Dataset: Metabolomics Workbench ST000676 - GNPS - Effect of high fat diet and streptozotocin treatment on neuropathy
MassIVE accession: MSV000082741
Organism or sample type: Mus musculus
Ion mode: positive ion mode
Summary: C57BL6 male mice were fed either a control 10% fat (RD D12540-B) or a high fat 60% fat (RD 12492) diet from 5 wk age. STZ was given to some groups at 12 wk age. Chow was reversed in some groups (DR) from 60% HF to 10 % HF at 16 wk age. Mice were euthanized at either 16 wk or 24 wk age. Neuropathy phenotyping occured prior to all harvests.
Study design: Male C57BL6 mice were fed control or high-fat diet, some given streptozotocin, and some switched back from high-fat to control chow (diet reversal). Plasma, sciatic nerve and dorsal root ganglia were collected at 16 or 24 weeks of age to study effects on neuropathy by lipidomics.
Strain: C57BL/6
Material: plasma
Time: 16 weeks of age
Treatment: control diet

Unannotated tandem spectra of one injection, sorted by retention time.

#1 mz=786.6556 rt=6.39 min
- 125.0002   6
- 184.0734   100
- 185.0761   58
- 186.0779   33
- 784.0850   16

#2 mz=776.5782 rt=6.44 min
- 184.0715   90
- 185.0776   22
- 186.0747   18
- 585.4663   12
- 623.4980   12
- 635.5179   13
- 709.4736   19
- 718.5729   80
- 746.5513   27
- 746.5772   43
- 747.4973   30
- 759.5064   13
- 768.5483   100
- 769.5612   13

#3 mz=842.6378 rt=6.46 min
- 184.0731   10
- 784.5845   100
- 842.6342   27

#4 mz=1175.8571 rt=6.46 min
- 184.0713   6
- 758.5690   6
- 784.5831   100
- 785.5912   27
- 786.5851   5
- 808.5548   5
- 1175.8497   11

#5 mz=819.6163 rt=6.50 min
- 184.0732   41
- 185.0757   5
- 636.5085   6
- 647.5004   12
- 760.4945   9
- 771.4958   16
- 772.4987   4
- 806.5668   23
- 807.5709   16
- 808.5831   100
- 809.5892   24
- 810.5964   16
- 811.5981   15
- 812.6079   7

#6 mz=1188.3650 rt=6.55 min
- 184.0720   15
- 734.5725   37
- 756.5410   31
- 784.5820   36
- 785.5930   14
- 796.6006   14
- 807.5716   15
- 808.5881   39
- 809.5837   14
- 810.6030   54
- 811.6052   19
- 832.5797   65
- 833.5798   25
- 1188.3604   100

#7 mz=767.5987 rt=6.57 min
- 184.0732   100
- 185.0761   16
- 340.2925   4
- 582.5436   4
- 625.5233   6
- 626.5237   85
- 734.5679   5

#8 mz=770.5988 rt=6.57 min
- 184.0731   15
- 185.0762   4
- 186.0770   1
- 577.5611   1
- 579.5329   3
- 580.5373   4
- 581.5424   18
- 629.5374   1
- 727.4689   2
- 734.5728   3
- 753.5538   3
- 756.5478   3
- 770.5955   100

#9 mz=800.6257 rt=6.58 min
- 184.0729   54
- 185.0777   8
- 186.0807   6
- 337.2744   5
- 589.5355   4
- 589.5617   6
- 607.5699   5
- 659.5508   8
- 740.5901   6
- 742.5784   100
- 768.5947   11
- 772.5848   36
- 773.5985   47
- 794.5522   8

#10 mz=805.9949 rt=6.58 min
- 184.0726   98
- 601.5110   4
- 623.5020   40
- 747.4982   54
- 784.5883   100
- 785.5967   10
- 804.0046   6

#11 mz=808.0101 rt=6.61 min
- 184.0732   100
- 624.5082   7
- 748.4979   7
- 782.5685   6

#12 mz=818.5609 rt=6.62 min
- 184.0735   58
- 760.5857   100

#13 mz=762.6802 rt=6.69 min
- 124.9995   8
- 184.0725   100
- 185.0750   59
- 186.0767   39
- 760.1608   17

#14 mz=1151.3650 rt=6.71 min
- 184.0726   5
- 723.4962   6
- 760.5849   84
- 761.5868   14
- 782.5676   100
- 783.5724   15
- 1151.3561   29

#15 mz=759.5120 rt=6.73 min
- 184.0732   100
- 185.0756   14

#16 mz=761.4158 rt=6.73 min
- 86.0975   5
- 124.9996   10
- 184.0724   100
- 184.8562   5
- 184.9611   7
- 185.0746   39
- 496.3384   4
- 497.3421   5
- 759.1602   23

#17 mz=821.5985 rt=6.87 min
- 184.0726   9
- 185.0753   1
- 194.0580   5
- 195.0592   1
- 628.5372   5
- 649.5118   3
- 773.5067   2
- 788.6030   2
- 810.5974   20
- 811.6006   3
- 813.6072   1
- 821.6055   100

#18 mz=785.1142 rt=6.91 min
- 184.0730   100
- 185.0756   10
- 760.5884   6
- 761.5837   5
- 782.5684   8
- 783.5649   10

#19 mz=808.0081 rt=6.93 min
- 146.9818   7
- 184.0737   34
- 603.5348   16
- 625.5154   67
- 749.5077   96
- 786.5988   100
- 787.6021   48
- 788.6086   13
- 806.0012   4

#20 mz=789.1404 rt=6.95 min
- 184.0733   100
- 185.0766   33
- 186.0775   18
- 774.6008   6
- 786.6017   7

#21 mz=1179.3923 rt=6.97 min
- 184.0728   4
- 786.5941   100
- 787.6067   15
- 808.5813   4
- 812.6147   7

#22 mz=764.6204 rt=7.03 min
- 184.0734   17
- 579.5350   100
- 623.5383   25

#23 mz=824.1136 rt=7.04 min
- 184.0731   100
- 651.5308   12
- 652.5317   9
- 775.5233   16
- 776.5220   12
- 812.6159   94
- 813.6172   90
- 814.6235   6
- 824.1018   23

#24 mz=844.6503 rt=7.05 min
- 184.0730   20
- 786.5990   100

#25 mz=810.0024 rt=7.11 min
- 184.0729   100
- 626.5194   8
- 651.5242   6
- 725.5043   7
- 750.5158   11
- 762.6030   10
- 763.6018   5
- 775.5291   9
- 784.5815   65
- 785.5843   30

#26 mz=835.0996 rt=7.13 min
- 146.9825   7
- 184.0735   32
- 629.5497   7
- 630.5563   11
- 651.5313   48
- 652.5345   64
- 775.5258   46
- 776.5285   100
- 812.6174   12
- 835.0900   13

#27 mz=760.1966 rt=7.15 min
- 184.0734   100
- 185.0767   9

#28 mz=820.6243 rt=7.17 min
- 184.0734   16
- 762.6011   100
- 820.6293   73

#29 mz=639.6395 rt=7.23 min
- 88.1127   24
- 264.2809   5
- 454.1302   3
- 510.1724   4
- 534.5276   13
- 534.5552   2
- 552.5469   8
- 552.5628   3
- 566.2512   1
- 622.3154   16
- 639.6431   100

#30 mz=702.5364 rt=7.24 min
- 265.2502   1
- 279.2705   1
- 311.2590   7
- 313.2767   7
- 339.2900   25
- 363.1150   1
- 364.2615   11
- 390.2752   4
- 392.2919   6
- 436.2876   1
- 561.5264   11
- 700.2995   1
- 702.5437   100

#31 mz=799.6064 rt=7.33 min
- 184.0726   41
- 194.0582   12
- 605.5535   5
- 606.5526   15
- 627.5334   6
- 751.5267   11
- 788.6175   100
- 789.6142   16

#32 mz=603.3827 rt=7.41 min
- 59.0635   8
- 163.1479   13
- 203.0956   44
- 264.2695   83
- 265.2720   100
- 279.1035   34
- 283.2820   17
- 324.3496   55
- 325.2005   74

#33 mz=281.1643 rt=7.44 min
- 121.0277   5
- 122.0321   5
- 123.0344   4
- 149.0228   57
- 150.0261   82
- 151.0280   100
- 205.0848   4
- 206.0883   7
- 207.0907   17
- 281.1652   23

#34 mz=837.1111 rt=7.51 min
- 146.9843   8
- 184.0730   9
- 631.5532   5
- 631.5800   5
- 632.5659   13
- 653.5463   34
- 654.5478   68
- 749.6270   7
- 777.5458   39
- 778.5438   100
- 834.9312   4
- 837.1145   10

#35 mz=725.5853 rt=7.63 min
- 59.0643   7
- 497.2669   7
- 497.2892   6
- 551.3270   6
- 552.3286   19
- 608.4037   7
- 609.3903   26
- 609.4177   6
- 652.4315   15
- 663.4561   9
- 664.4574   26
- 665.4586   100
- 685.4405   10
- 708.4855   23

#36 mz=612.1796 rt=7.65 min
- 311.2545   8
- 312.2629   11
- 313.2702   19
- 314.2774   26
- 315.2821   14
- 337.2743   11
- 338.2801   22
- 339.2846   21
- 340.2954   14
- 357.0645   9
- 576.5024   8
- 577.5063   100
- 595.5277   11
- 612.1824   47

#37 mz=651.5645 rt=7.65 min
- 59.0621   31
- 261.1046   6
- 302.1498   3
- 616.5223   5
- 651.5652   100

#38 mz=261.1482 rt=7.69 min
- 98.9769   99
- 140.0047   52
- 140.0732   31
- 158.9979   100
- 159.0406   22
- 160.0362   33
- 201.0275   25
- 226.1816   40
- 244.1217   55

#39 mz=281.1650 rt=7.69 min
- 122.0305   5
- 123.0327   5
- 149.0232   61
- 150.0261   90
- 151.0280   100
- 205.0857   5
- 206.0919   9
- 207.0938   20
- 281.1661   24

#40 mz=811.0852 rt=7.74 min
- 184.0725   10
- 626.5909   9
- 627.5896   64
- 628.5878   14
- 750.5754   13
- 751.5831   100
- 752.5853   27
- 787.6673   6

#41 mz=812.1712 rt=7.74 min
- 184.0723   84
- 628.5882   13
- 628.6137   11
- 629.5535   38
- 750.6065   12
- 752.5695   16
- 753.5524   97
- 776.5955   20
- 777.5997   16
- 787.6758   79
- 788.6744   72
- 809.6541   100
- 810.6594   79
- 812.1680   42

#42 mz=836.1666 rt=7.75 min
- 652.6001   40
- 653.6027   47
- 776.5951   53
- 777.5964   100
- 836.1647   8

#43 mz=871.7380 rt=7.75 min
- 184.0729   13
- 813.6856   100
- 871.7366   22

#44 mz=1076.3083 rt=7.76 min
- 372.1148   8
- 413.2582   21
- 447.1093   7
- 505.0918   9
- 685.4020   8
- 685.4409   61
- 686.4421   100
- 838.6359   12
- 847.6304   12
- 1016.6498   7
- 1016.6813   7
- 1041.2283   31
- 1041.2806   10
- 1076.3179   91

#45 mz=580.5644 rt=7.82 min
- 250.2536   6
- 264.2685   13
- 301.1407   100
- 302.1447   97
- 369.3557   9
- 544.5510   9
- 562.5496   52
- 563.5593   5

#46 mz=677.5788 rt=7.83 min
- 59.0627   8
- 579.5335   38
- 617.1789   88
- 677.5789   100

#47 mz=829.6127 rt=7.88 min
- 184.0762   20
- 197.0798   13
- 646.4912   16
- 666.5719   13
- 688.5718   19
- 764.5927   26
- 770.4832   23
- 771.6373   16
- 786.5195   13
- 786.5627   33
- 811.6582   10
- 823.6610   100
- 824.6390   14
- 824.6653   21

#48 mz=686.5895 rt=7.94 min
- 149.0219   30
- 167.0347   6
- 205.0845   7
- 279.1575   35
- 339.2885   16
- 391.2848   100
- 669.5438   4

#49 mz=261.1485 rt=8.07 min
- 97.9909   4
- 98.9774   100
- 99.9777   25
- 122.0766   14
- 139.9990   20
- 142.0236   10
- 184.0991   6
- 201.0743   53
- 216.1078   18
- 244.1317   20

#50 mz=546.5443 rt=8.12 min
- 89.0599   6
- 151.0975   42
- 177.1076   6
- 247.2077   6
- 333.3051   11
- 347.3095   4
- 360.9375   4
- 403.2310   5
- 414.2925   6
- 428.3660   3
- 528.4766   7
- 529.3685   9
- 529.3879   13
- 546.5520   100

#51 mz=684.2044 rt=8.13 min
- 147.0662   1
- 207.0323   2
- 221.0831   4
- 266.9976   1
- 281.0495   3
- 295.1030   1
- 341.0158   12
- 355.0697   9
- 400.9868   2
- 429.0873   25
- 489.0439   1
- 684.2032   100

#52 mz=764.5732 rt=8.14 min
- 102.1296   10
- 465.3597   28
- 467.3793   17
- 491.3764   22
- 493.3893   38
- 575.5009   39
- 579.5345   100
- 603.5396   5

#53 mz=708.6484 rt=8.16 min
- 88.1132   100
- 89.1144   11
- 430.2343   11
- 593.5052   19
- 593.5393   6
- 603.5737   19
- 603.6052   23
- 607.4003   15
- 621.5914   34
- 642.5914   11
- 663.4615   36
- 667.2421   33
- 673.5933   9
- 691.5859   7

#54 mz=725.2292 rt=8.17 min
- 59.0645   5
- 335.1250   8
- 413.2588   9
- 643.5284   100
- 643.5946   5
- 725.2311   19

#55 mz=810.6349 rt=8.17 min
- 184.0725   44
- 262.2532   10
- 612.6072   9
- 627.5376   12
- 630.6204   34
- 669.6143   100
- 751.5360   8
- 792.6723   84

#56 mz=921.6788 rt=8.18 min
- 301.1409   8
- 642.5804   13
- 643.5271   100
- 839.6858   12

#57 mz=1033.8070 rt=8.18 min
- 413.2656   23
- 642.5800   18
- 643.5302   100

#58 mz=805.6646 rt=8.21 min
- 59.0621   1
- 59.0671   1
- 143.1510   2
- 184.0730   2
- 330.2778   2
- 413.2631   3
- 414.2699   11
- 415.2634   5
- 415.2839   2
- 622.4977   3
- 746.4680   4
- 780.6678   2
- 788.5295   2
- 805.6763   100

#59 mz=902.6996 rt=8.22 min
- 184.0720   8
- 815.6922   48
- 820.6580   6
- 843.6028   5
- 844.6765   25
- 902.6887   100

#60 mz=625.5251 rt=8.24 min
- 59.0619   97
- 208.0315   14
- 221.0806   99
- 257.1092   100
- 257.1252   39
- 301.1340   17
- 301.1536   17
- 302.1505   38
- 427.3302   20
- 608.2220   12

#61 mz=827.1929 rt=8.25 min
- 184.0713   25
- 548.5009   6
- 654.6162   7
- 655.6163   5
- 778.5990   6
- 778.6179   17
- 779.5704   7
- 779.6190   17
- 815.6990   100
- 816.7085   75
- 817.6928   5
- 817.7164   5
- 820.6507   18

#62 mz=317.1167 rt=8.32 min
- 88.1123   5
- 98.9765   2
- 121.0947   1
- 128.9497   2
- 128.9593   1
- 170.1252   1
- 210.9940   2
- 256.9541   10
- 256.9637   8
- 257.9607   3
- 282.2675   7
- 317.1155   100

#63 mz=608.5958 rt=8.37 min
- 236.2366   13
- 250.2555   27
- 268.2646   5
- 572.5873   6
- 590.5911   100
- 608.5974   41

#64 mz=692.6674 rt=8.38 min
- 301.1406   32
- 302.1424   19
- 413.2652   69
- 414.2681   100
- 437.3665   4
- 692.6613   44

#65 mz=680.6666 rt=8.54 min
- 59.0627   11
- 495.2689   5
- 551.3279   7
- 604.6022   3
- 607.3874   13
- 663.4547   41
- 680.6677   100

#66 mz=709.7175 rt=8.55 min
- 59.0626   1
- 88.1126   21
- 264.2681   2
- 431.2552   1
- 604.6085   13
- 622.6215   5
- 709.7177   100

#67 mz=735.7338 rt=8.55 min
- 88.1127   21
- 264.2714   3
- 612.6047   2
- 630.6187   16
- 648.6359   7
- 735.7348   100

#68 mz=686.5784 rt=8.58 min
- 149.0232   22
- 167.0345   7
- 205.0843   7
- 279.1597   27
- 385.3315   13
- 391.2838   84
- 408.3098   5
- 651.5917   12
- 669.6045   10
- 686.5848   100

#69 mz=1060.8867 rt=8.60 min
- 413.2702   4
- 670.6093   100
- 1060.8805   57

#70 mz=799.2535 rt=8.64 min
- 59.0628   7
- 149.0228   4
- 150.0261   1
- 167.0335   2
- 184.0743   2
- 261.1476   1
- 279.1538   2
- 280.1626   2
- 391.2841   21
- 392.2856   19
- 521.5041   1
- 635.5750   1
- 737.4285   3
- 799.2516   100

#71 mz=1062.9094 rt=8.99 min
- 413.2654   11
- 672.6257   100
- 1062.9015   71

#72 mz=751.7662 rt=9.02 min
- 88.1132   20
- 102.1278   24
- 632.6406   8
- 650.6489   4
- 694.3357   4
- 709.4023   6
- 710.3881   100
- 711.3802   48
- 716.5771   5
- 751.7630   80

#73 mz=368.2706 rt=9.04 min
- 88.1129   100
- 89.1161   47
- 90.1194   7
- 323.3153   5
- 368.2672   72

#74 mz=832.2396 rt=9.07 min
- 184.0718   1
- 221.0839   3
- 266.9993   1
- 281.0511   5
- 341.0176   2
- 355.0710   18
- 369.3524   2
- 415.0395   2
- 429.0904   3
- 503.1082   3
- 577.1310   2
- 649.5176   1
- 815.2119   1
- 832.2432   100

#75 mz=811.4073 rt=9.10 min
- 184.0731   6
- 709.3771   28
- 811.4076   100

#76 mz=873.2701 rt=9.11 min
- 59.0637   4
- 184.0710   6
- 268.9768   3
- 785.6003   2
- 786.5988   53
- 791.6269   2
- 873.2688   100

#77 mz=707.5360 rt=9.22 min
- 303.2320   5
- 339.1940   6
- 367.3372   3
- 368.3407   4
- 369.3509   63
- 370.3550   74
- 429.2426   7
- 672.5793   46
- 707.5364   100

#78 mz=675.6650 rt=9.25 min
- 360.3523   29
- 640.6281   100
- 658.6402   4
- 675.6656   12

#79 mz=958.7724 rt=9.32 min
- 301.1409   27
- 680.6211   100
- 958.7741   31

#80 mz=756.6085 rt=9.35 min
- 184.0743   1
- 337.2404   13
- 397.2927   2
- 416.3092   1
- 636.5359   1
- 696.5861   25
- 756.6056   100

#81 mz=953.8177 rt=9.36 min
- 149.0229   4
- 205.0869   9
- 279.1580   34
- 360.3553   4
- 640.6260   100
- 675.6626   40

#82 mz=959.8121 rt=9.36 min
- 301.1396   26
- 302.1441   10
- 680.6195   45
- 681.6250   100

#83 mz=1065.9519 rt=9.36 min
- 149.0234   7
- 279.1605   6
- 360.3524   4
- 391.2839   100
- 408.3062   5
- 640.6272   68
- 675.6652   37
- 1048.8728   7
- 1065.9523   8

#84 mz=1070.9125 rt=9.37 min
- 413.2660   75
- 680.6190   100

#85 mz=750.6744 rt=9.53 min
- 88.1129   20
- 477.3902   1
- 479.4186   1
- 507.4430   1
- 549.4816   1
- 709.3814   1
- 733.5983   1
- 748.3049   1
- 750.6751   100

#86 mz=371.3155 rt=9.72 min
- 59.0616   14
- 88.1086   8
- 111.0457   12
- 129.0530   35
- 147.0621   31
- 164.9550   9
- 166.9541   36
- 259.1865   13
- 266.9749   9
- 268.9816   100
- 354.3806   9
- 355.1117   9
- 356.2278   8
- 371.3105   35

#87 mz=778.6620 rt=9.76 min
- 221.0476   17
- 237.0412   6
- 461.2990   5
- 473.3301   26
- 491.3447   9
- 505.4264   7
- 507.4400   14
- 519.4416   6
- 523.4750   6
- 533.4490   5
- 535.4696   6
- 725.6191   11
- 743.6230   100
- 761.6313   17

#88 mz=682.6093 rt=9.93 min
- 367.3392   18
- 369.3532   100
- 385.3484   11
- 665.4570   6
- 682.6123   71

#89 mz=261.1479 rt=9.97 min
- 88.1162   52
- 97.9926   21
- 98.9753   88
- 99.9775   37
- 140.0051   100
- 140.9932   19
- 141.0037   25
- 142.0283   44
- 156.9868   20
- 159.0306   20
- 160.0039   37
- 160.0381   60
- 201.0542   22
- 244.1235   16

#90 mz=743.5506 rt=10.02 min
- 507.3846   11
- 518.4088   24
- 547.4114   29
- 558.4447   19
- 578.8572   13
- 579.8584   7
- 587.4318   19
- 587.4600   10
- 597.4725   8
- 598.4739   15
- 643.4694   27
- 660.9348   7
- 697.5566   19
- 743.5559   100

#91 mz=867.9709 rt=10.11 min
- 523.4566   30
- 523.4811   30
- 563.7950   100
- 564.7977   97
- 565.8115   65
- 577.5339   30
- 578.5161   19
- 580.5255   31
- 595.4778   41
- 611.8774   78
- 612.8872   63
- 613.8989   33
- 799.6680   25
- 851.7074   25
